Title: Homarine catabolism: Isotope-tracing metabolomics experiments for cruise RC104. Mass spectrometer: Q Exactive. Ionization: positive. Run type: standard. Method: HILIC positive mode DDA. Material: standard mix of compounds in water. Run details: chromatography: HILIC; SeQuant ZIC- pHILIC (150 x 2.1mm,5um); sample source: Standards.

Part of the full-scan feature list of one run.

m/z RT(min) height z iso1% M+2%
209.0700 19.69 1.1e4 - - -
226.1587 19.69 1.0e4 - - -
164.6112 19.71 1.4e4 - - -
141.0220 19.71 9.4e3 - - -
312.1120 19.71 8.4e3 - - -
123.3939 19.73 2.0e4 - - -
163.5248 19.73 1.5e4 - - -
153.0504 19.73 9.2e3 - - -
117.1023 19.73 8.2e3 - - -
99.0920 19.73 7.6e3 - - -
164.1056 19.76 8.9e3 - - -
234.1850 19.76 8.7e3 - - -
126.0203 19.78 1.2e4 - - -
165.0301 19.78 1.1e4 - - -
147.0077 19.78 1.0e4 - - -
241.9987 19.78 1.0e4 - - -
124.0967 19.78 7.9e3 - - -
626.9092 19.78 7.8e3 - - -
186.9439 19.80 2.5e4 - - -
201.1344 19.80 2.3e4 - - -
177.0545 19.80 1.9e4 - - -
242.9955 19.80 1.2e4 - - -
140.0817 19.80 1.1e4 - - -
73.0784 19.80 1.0e4 - - -
130.0975 19.83 3.9e4 - - -
112.0871 19.83 2.0e4 - - -
123.0654 19.83 1.5e4 - - -
319.1151 19.83 1.4e4 - - -
123.1122 19.83 9.7e3 - - -
102.0553 19.83 9.6e3 - - -
145.1082 19.83 9.0e3 - - -
173.1032 19.83 8.0e3 - - -
238.1146 19.85 2.4e4 - - -
129.1135 19.85 2.3e4 - - -
122.9686 19.85 1.2e4 - - -
160.0227 19.85 9.4e3 - - -
123.0550 19.85 9.0e3 - - -
142.1226 19.85 8.3e3 - - -
83.0380 19.87 2.8e4 - - -
115.0600 19.87 2.1e4 - - -
142.0476 19.87 2.0e4 - - -
123.0156 19.87 1.6e4 - - -
648.8842 19.87 1.4e4 - - -
241.0223 19.87 8.9e3 - - -
99.0556 19.87 7.9e3 - - -
350.0165 19.87 7.8e3 - - -
95.0859 19.90 1.1e4 - - -
157.1446 19.90 1.1e4 - - -
525.8932 19.92 1.0e4 - - -
176.1159 19.92 8.6e3 - - -
671.8635 19.92 8.3e3 - - -
122.9700 19.92 7.9e3 - - -
219.1086 19.94 1.8e4 - - -
75.0940 19.94 9.9e3 - - -
158.1539 19.94 8.4e3 - - -
183.1602 19.99 9.4e3 - - -
308.9899 20.01 1.2e4 - - -
201.0299 20.01 1.1e4 - - -
143.1542 20.01 8.3e3 - - -
243.0162 20.03 1.2e4 - - -
499.9508 20.03 9.9e3 - - -
88.1125 20.03 9.8e3 - - -
353.9809 20.03 9.1e3 - - -
119.0397 20.05 3.9e4 - - -
123.0654 20.05 1.7e4 - - -
212.9382 20.05 1.1e4 - - -
224.0547 20.05 8.6e3 - - -
117.0660 20.05 8.3e3 - - -
200.0341 20.08 1.0e4 - - -
269.9737 20.08 1.0e4 - - -
127.0172 20.08 1.0e4 - - -
112.0759 20.10 1.7e4 - - -
301.9516 20.10 1.2e4 - - -
73.0769 20.10 1.2e4 - - -
161.0500 20.10 1.1e4 - - -
89.0602 20.10 9.7e3 - - -
167.0127 20.10 7.9e3 - - -
125.0469 20.12 1.9e4 - - -
168.0500 20.12 1.8e4 - - -
313.1430 20.12 1.4e4 - - -
200.0445 20.12 1.2e4 - - -
229.0719 20.12 1.0e4 - - -
219.9891 20.14 1.7e4 - - -
100.0396 20.14 1.1e4 - - -
109.0762 20.14 8.0e3 - - -
157.0800 20.14 7.6e3 - - -
74.0329 20.17 1.4e4 - - -
125.1073 20.17 1.3e4 - - -
181.9941 20.17 1.0e4 - - -
103.5523 20.17 8.0e3 - - -
236.9530 20.19 1.4e4 - - -
497.9179 20.19 1.4e4 - - -
234.1850 20.19 1.2e4 - - -
140.0166 20.19 1.1e4 - - -
88.0890 20.19 9.9e3 - - -
153.0504 20.19 9.4e3 - - -
141.0220 20.19 7.9e3 - - -
96.9576 20.21 3.7e4 - - -
115.0601 20.21 1.9e4 - - -
346.9494 20.21 1.5e4 - - -
165.0120 20.21 1.2e4 - - -
77.0392 20.21 1.1e4 - - -
165.0302 20.21 9.4e3 - - -
524.8962 20.23 1.0e4 - - -
229.9496 20.26 9.0e3 - - -
123.1123 20.28 1.8e4 - - -
330.9750 20.28 1.5e4 - - -
183.1603 20.28 7.8e3 - - -
126.0204 20.30 9.7e3 - - -
186.1850 20.30 8.7e3 - - -
626.9091 20.30 8.3e3 - - -
416.9776 20.33 1.3e4 - - -
73.0784 20.33 8.0e3 - - -
354.9773 20.35 1.1e4 - - -
255.9619 20.35 8.6e3 - - -
88.0890 20.37 1.3e4 - - -
243.0310 20.37 8.7e3 - - -
151.1309 20.37 8.7e3 - - -
200.0341 20.39 1.4e4 - - -
226.0239 20.39 1.1e4 - - -
127.0172 20.39 1.1e4 - - -
225.9839 20.39 9.6e3 - - -
271.9734 20.39 9.5e3 - - -
285.9884 20.39 8.1e3 - - -
123.3938 20.42 2.0e4 - - -
238.0346 20.42 1.2e4 - - -
232.1151 20.42 9.6e3 - - -
154.0048 20.42 9.5e3 - - -
192.0616 20.42 8.4e3 - - -
142.0480 20.44 2.2e4 - - -
115.0588 20.46 2.8e4 - - -
498.9144 20.46 1.4e4 - - -
199.1692 20.46 1.0e4 - - -
142.0036 20.50 1.0e4 - - -
500.9476 20.50 9.8e3 - - -
172.1159 20.50 8.7e3 - - -
111.5410 20.52 1.1e4 - - -
375.1157 20.52 1.0e4 - - -
140.0167 20.52 9.8e3 - - -
228.0187 20.52 7.9e3 - - -
316.9950 20.55 1.1e4 - - -
160.0226 20.55 1.1e4 - - -
272.1424 20.57 1.9e4 - - -
164.6112 20.57 1.3e4 - - -
242.9955 20.57 1.2e4 - - -
256.9754 20.57 1.1e4 - - -
294.9784 20.57 8.4e3 - - -
499.9510 20.57 8.0e3 - - -
91.0547 20.59 1.2e4 - - -
88.0891 20.62 1.1e4 - - -
73.0777 20.62 8.6e3 - - -
140.0816 20.62 8.5e3 - - -
558.9172 20.64 1.4e4 - - -
117.0660 20.64 8.9e3 - - -
229.9496 20.64 7.8e3 - - -
138.9687 20.66 1.1e4 - - -
100.0509 20.66 1.1e4 - - -
216.0051 20.66 9.9e3 - - -
259.0204 20.66 8.7e3 - - -
100.0396 20.66 8.5e3 - - -
95.5427 20.66 7.6e3 - - -
184.0372 20.69 1.5e4 - - -
747.8301 20.69 9.7e3 - - -
161.0405 20.69 7.8e3 - - -
319.1147 20.71 1.6e4 - - -
286.9852 20.71 1.4e4 - - -
169.0469 20.74 1.2e4 - - -
114.0663 20.74 8.2e3 - - -
158.9860 20.74 8.0e3 - - -
186.0358 20.76 2.1e4 - - -
126.0204 20.76 1.2e4 - - -
163.0751 20.76 8.6e3 - - -
125.0470 20.78 1.8e4 - - -
123.0150 20.78 1.6e4 - - -
229.0720 20.78 1.0e4 - - -
73.0772 20.78 1.0e4 - - -
418.9515 20.78 8.1e3 - - -
164.0339 20.80 8.2e3 - - -
168.0501 20.82 1.9e4 - - -
156.9826 20.84 3.6e4 - - -
62.9824 20.84 8.8e3 - - -
253.9520 20.84 8.6e3 - - -
329.9786 20.87 1.2e4 - - -
470.9377 20.87 8.8e3 - - -
352.2589 20.87 8.5e3 - - -
103.5523 20.89 1.4e4 - - -
257.1527 20.89 1.0e4 - - -
152.0359 20.89 8.1e3 - - -
344.9551 20.91 1.4e4 - - -
66.0345 20.91 1.2e4 - - -
186.1851 20.91 1.1e4 - - -
202.0396 20.91 1.0e4 - - -
300.9651 20.91 1.0e4 - - -
87.0558 20.91 8.9e3 - - -
225.9838 20.91 8.5e3 - - -
353.9805 20.91 8.1e3 - - -
123.3939 20.94 2.2e4 - - -
115.0601 20.94 1.7e4 - - -
98.0716 20.94 1.6e4 - - -
316.9949 20.96 8.8e3 - - -
123.0149 20.98 1.6e4 - - -
83.0393 20.98 1.4e4 - - -
311.9659 20.98 1.2e4 - - -
140.0167 20.98 1.2e4 - - -
525.8931 20.98 1.1e4 - - -
603.8937 20.98 9.4e3 - - -
229.9496 20.98 8.8e3 - - -
183.1603 20.98 8.2e3 - - -
413.9962 20.98 8.0e3 - - -
142.0018 21.01 2.0e4 - - -
159.9746 21.01 1.1e4 - - -
313.1430 21.03 1.2e4 - - -
163.0828 21.03 8.3e3 - - -
280.0018 21.05 9.7e3 - - -
499.9508 21.05 8.1e3 - - -
665.8591 21.05 7.7e3 - - -
182.0277 21.07 1.4e4 - - -
208.0735 21.07 1.1e4 - - -
226.0239 21.07 1.1e4 - - -
642.8872 21.07 1.0e4 - - -
358.2009 21.07 8.0e3 - - -
308.9901 21.09 1.3e4 - - -
126.0204 21.09 1.2e4 - - -
147.0916 21.09 1.0e4 - - -
117.1024 21.09 8.2e3 - - -
230.0843 21.09 8.1e3 - - -
409.9838 21.12 1.1e4 - - -
125.1074 21.12 9.9e3 - - -
99.0556 21.12 8.9e3 - - -
158.0315 21.12 8.5e3 - - -
161.0406 21.12 8.5e3 - - -
197.9947 21.13 7.9e3 - - -
343.2951 21.16 8.3e3 - - -
122.6893 21.16 7.9e3 - - -
142.0480 21.18 2.3e4 - - -
123.3942 21.20 2.2e4 - - -
164.6113 21.20 1.3e4 - - -
74.5311 21.22 1.7e4 - - -
172.1523 21.24 1.3e4 - - -
117.0661 21.24 9.1e3 - - -
89.0602 21.24 8.7e3 - - -
229.0721 21.24 8.6e3 - - -
524.8965 21.24 8.0e3 - - -
119.0397 21.27 3.9e4 - - -
95.0244 21.27 1.9e4 - - -
115.0601 21.27 1.7e4 - - -
394.0065 21.27 1.6e4 - - -
125.0470 21.27 1.3e4 - - -
143.1542 21.27 1.2e4 - - -
243.0163 21.27 1.2e4 - - -
315.0033 21.27 1.2e4 - - -
112.0997 21.27 1.2e4 - - -
232.1147 21.27 1.1e4 - - -
161.1072 21.27 1.1e4 - - -
262.0493 21.27 8.5e3 - - -
316.9951 21.27 8.2e3 - - -
102.0289 21.27 8.0e3 - - -
748.8321 21.27 8.0e3 - - -
217.1059 21.29 3.3e4 - - -
226.0530 21.29 1.1e4 - - -
74.0328 21.31 1.1e4 - - -
229.9496 21.31 1.0e4 - - -
147.0916 21.31 9.3e3 - - -
142.1226 21.31 9.0e3 - - -
172.1160 21.31 8.7e3 - - -
330.9750 21.31 7.8e3 - - -
91.0295 21.34 1.4e4 - - -
75.0941 21.34 1.3e4 - - -
500.9477 21.34 9.6e3 - - -
73.0784 21.34 9.0e3 - - -
245.0197 21.34 8.9e3 - - -
154.0048 21.34 8.5e3 - - -
649.8811 21.36 1.4e4 - - -
141.0400 21.36 1.1e4 - - -
212.9382 21.36 9.6e3 - - -
141.0613 21.36 9.5e3 - - -
300.9652 21.36 8.3e3 - - -
93.0407 21.38 1.1e4 - - -
91.0547 21.38 9.8e3 - - -
140.0817 21.38 8.0e3 - - -
164.0532 21.41 3.3e4 - - -
159.0303 21.41 1.5e4 - - -
139.0073 21.41 1.2e4 - - -
88.0889 21.41 1.2e4 - - -
346.9496 21.41 1.1e4 - - -
304.9368 21.41 8.3e3 - - -
164.0801 21.43 2.8e4 - - -
354.9773 21.43 1.2e4 - - -
118.1227 21.43 1.1e4 - - -
88.1126 21.43 1.1e4 - - -
100.0397 21.43 1.0e4 - - -
241.9988 21.43 9.7e3 - - -
512.8949 21.43 8.7e3 - - -
201.0206 21.43 7.6e3 - - -
208.0734 21.45 1.2e4 - - -
140.0166 21.45 1.1e4 - - -
236.9531 21.45 8.9e3 - - -
142.0479 21.47 2.0e4 - - -
161.0500 21.47 1.2e4 - - -
141.0220 21.47 9.8e3 - - -
151.1310 21.47 9.7e3 - - -
747.8302 21.47 9.5e3 - - -
94.0397 21.47 9.2e3 - - -
230.0843 21.47 8.7e3 - - -
164.1057 21.47 8.3e3 - - -
119.0397 21.49 4.0e4 - - -
202.0396 21.49 1.0e4 - - -
339.3448 21.49 7.8e3 - - -
214.0695 21.51 1.5e4 - - -
241.0223 21.51 8.3e3 - - -
157.9793 21.54 3.7e4 - - -
123.3938 21.54 2.0e4 - - -
307.9560 21.54 1.6e4 - - -
165.0120 21.54 9.9e3 - - -
123.0557 21.54 9.3e3 - - -
175.9898 21.54 9.3e3 - - -
138.9688 21.56 1.4e4 - - -
86.0969 21.56 1.3e4 - - -
126.0203 21.56 1.1e4 - - -
259.0205 21.56 7.7e3 - - -
237.0007 21.58 1.2e4 - - -
103.0869 21.58 1.1e4 - - -
164.0335 21.58 8.0e3 - - -
122.9684 21.61 1.2e4 - - -
257.1527 21.61 1.1e4 - - -
73.0781 21.61 1.1e4 - - -
663.8610 21.63 1.3e4 - - -
222.0239 21.63 1.2e4 - - -
300.9652 21.63 1.1e4 - - -
255.9621 21.63 1.0e4 - - -
94.0512 21.63 9.5e3 - - -
225.9839 21.63 8.5e3 - - -
665.8587 21.63 8.4e3 - - -
128.0707 21.63 7.6e3 - - -
544.9377 21.65 1.4e4 - - -
280.9985 21.65 1.3e4 - - -
330.9750 21.65 1.1e4 - - -
75.0941 21.65 1.0e4 - - -
182.0278 21.65 9.1e3 - - -
124.0966 21.65 7.8e3 - - -
174.9931 21.67 1.0e4 - - -
236.9531 21.67 9.8e3 - - -
285.9887 21.67 9.1e3 - - -
194.0774 21.67 8.7e3 - - -
518.8920 21.67 8.6e3 - - -
101.0532 21.67 7.7e3 - - -
319.1144 21.70 1.7e4 - - -
115.0600 21.70 1.7e4 - - -
123.0657 21.70 1.6e4 - - -
498.9146 21.70 1.1e4 - - -
243.0312 21.70 1.1e4 - - -
178.1225 21.70 1.0e4 - - -
98.9887 21.70 8.8e3 - - -
142.0644 21.70 7.6e3 - - -
123.0656 21.72 1.8e4 - - -
315.0041 21.72 1.6e4 - - -
93.0407 21.74 1.1e4 - - -
181.1626 21.74 1.0e4 - - -
418.9516 21.76 1.0e4 - - -
353.9807 21.76 8.9e3 - - -
74.1011 21.79 1.2e4 - - -
141.0612 21.79 1.1e4 - - -
140.0817 21.79 8.9e3 - - -
114.0664 21.79 8.2e3 - - -
101.9845 21.83 4.1e4 - - -
214.0694 21.83 1.8e4 - - -
74.0929 21.83 1.2e4 - - -
225.0373 21.83 1.0e4 - - -
316.9952 21.83 9.0e3 - - -
94.0396 21.83 8.4e3 - - -
259.0081 21.83 7.9e3 - - -
199.1692 21.85 1.1e4 - - -
525.8932 21.85 1.1e4 - - -
226.0529 21.85 1.1e4 - - -
159.9746 21.85 9.0e3 - - -
99.9709 21.87 1.7e4 - - -
112.0508 21.87 1.2e4 - - -
603.8933 21.87 8.9e3 - - -
187.1263 21.87 8.3e3 - - -
523.8955 21.89 1.7e4 - - -
394.0064 21.89 1.1e4 - - -
454.9603 21.89 7.7e3 - - -
346.9495 21.92 7.7e3 - - -
111.5410 21.94 1.2e4 - - -
123.1123 21.97 1.8e4 - - -
216.0052 21.97 1.1e4 - - -
243.0163 21.97 1.1e4 - - -
161.0406 21.97 8.9e3 - - -
223.0579 21.97 8.5e3 - - -
62.9824 21.97 7.7e3 - - -
142.0480 21.99 2.4e4 - - -
642.8869 21.99 1.1e4 - - -
152.1280 21.99 1.1e4 - - -
229.1990 21.99 1.0e4 - - -
230.0844 21.99 9.4e3 - - -
269.9738 21.99 8.6e3 - - -
158.1539 22.01 1.2e4 - - -
151.1310 22.03 7.6e3 - - -
123.3940 22.06 2.0e4 - - -
123.0151 22.06 1.8e4 - - -
